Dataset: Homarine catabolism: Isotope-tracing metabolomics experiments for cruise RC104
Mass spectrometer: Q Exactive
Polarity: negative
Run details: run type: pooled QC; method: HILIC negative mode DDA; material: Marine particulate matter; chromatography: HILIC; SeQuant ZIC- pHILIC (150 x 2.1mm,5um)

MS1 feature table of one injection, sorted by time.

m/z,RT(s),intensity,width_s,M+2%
219.0517,1373,1.4e4,11,-
216.0768,1373,1.4e4,11,-
117.0908,1373,1.4e4,6,-
61.0207,1374,2.0e4,14,-
148.0141,1374,1.8e4,23,-
160.0699,1374,1.7e4,8,-
147.0381,1374,1.4e4,15,-
250.9218,1376,2.4e4,39,-
220.0833,1377,1.9e4,8,-
230.9541,1377,1.5e4,31,-
208.9491,1378,5.6e4,94,-
229.0839,1378,3.4e4,15,-
119.0431,1378,2.5e4,11,-
246.0993,1378,2.0e4,16,-
231.0881,1378,2.0e4,8,-
157.0106,1378,1.8e4,11,-
61.0043,1378,1.7e4,12,-
149.0821,1378,1.6e4,15,-
195.0879,1378,1.5e4,14,-
316.9011,1378,1.4e4,37,-
259.0947,1378,1.4e4,9,-
228.0693,1380,2.8e4,35,-
264.9102,1380,2.2e4,19,-
225.0886,1380,1.8e4,20,-
211.0730,1380,1.7e4,21,-
152.0818,1380,1.7e4,16,-
227.0572,1380,1.6e4,8,-
208.0723,1380,1.5e4,10,-
211.9114,1381,3.9e4,27,-
106.0478,1381,2.4e4,22,-
125.0537,1381,2.2e4,7,-
145.0396,1381,2.2e4,24,-
93.0163,1381,2.2e4,49,-
223.0827,1381,2.1e4,10,-
201.0887,1381,1.5e4,13,-
212.2366,1382,4.6e4,8,-
155.9992,1382,2.4e4,20,-
108.0320,1382,2.1e4,31,-
211.0619,1382,1.7e4,7,-
111.9877,1382,1.5e4,21,-
152.9824,1383,5.0e4,31,-
212.0181,1383,3.7e4,8,-
135.9815,1383,2.7e4,25,-
131.9967,1383,1.8e4,26,-
151.0695,1384,2.7e4,21,-
93.0193,1384,1.8e4,22,-
114.9849,1384,1.4e4,11,-
191.9747,1385,6.8e4,421,-
109.0757,1385,2.7e4,22,-
134.9848,1385,1.7e4,22,-
238.9480,1385,1.7e4,7,-
94.9629,1387,7.9e4,86,-
120.0316,1388,1.6e4,11,-
192.9716,1389,7.7e4,73,-
187.9299,1389,2.3e4,27,-
142.0497,1389,1.6e4,11,-
103.0135,1389,1.5e4,19,-
141.9652,1389,1.4e4,17,-
258.9438,1390,1.5e4,14,-
207.9524,1392,4.5e4,66,-
271.9004,1392,2.3e4,24,-
123.6834,1392,1.3e4,7,-
174.9401,1393,4.3e4,49,-
263.9114,1393,2.9e4,9,-
241.0838,1393,1.8e4,17,-
199.0729,1393,1.7e4,37,-
150.9583,1394,6.8e4,76,-
210.0776,1394,3.2e4,54,-
116.9583,1394,2.7e4,16,-
186.0664,1394,2.5e4,8,-
92.9743,1394,2.0e4,38,-
161.0346,1394,1.5e4,8,-
112.0220,1394,1.5e4,10,-
61.1153,1395,3.3e4,14,-
212.1326,1395,3.3e4,46,-
61.0257,1395,2.2e4,21,-
164.9384,1396,5.2e4,69,-
208.9492,1396,4.9e4,52,-
178.0248,1396,1.8e4,8,-
288.9576,1396,1.6e4,10,-
61.9980,1398,2.9e4,7,-
61.0205,1398,1.9e4,20,-
196.0620,1399,2.7e4,24,-
61.0019,1399,2.5e4,35,-
215.0929,1399,2.4e4,11,-
192.0518,1399,2.2e4,11,-
272.4011,1400,1.3e4,12,-
131.0432,1401,2.5e4,28,-
264.9427,1401,2.1e4,48,-
190.0806,1401,2.0e4,13,-
123.6623,1401,1.4e4,7,-
80.0109,1401,1.4e4,7,-
149.9615,1402,6.7e4,77,-
61.0358,1402,5.0e4,15,-
116.0190,1402,3.0e4,50,-
133.0314,1402,2.5e4,55,-
202.0616,1402,2.4e4,13,-
155.0352,1402,2.2e4,20,-
212.0178,1404,3.3e4,13,-
180.9571,1404,3.3e4,9,-
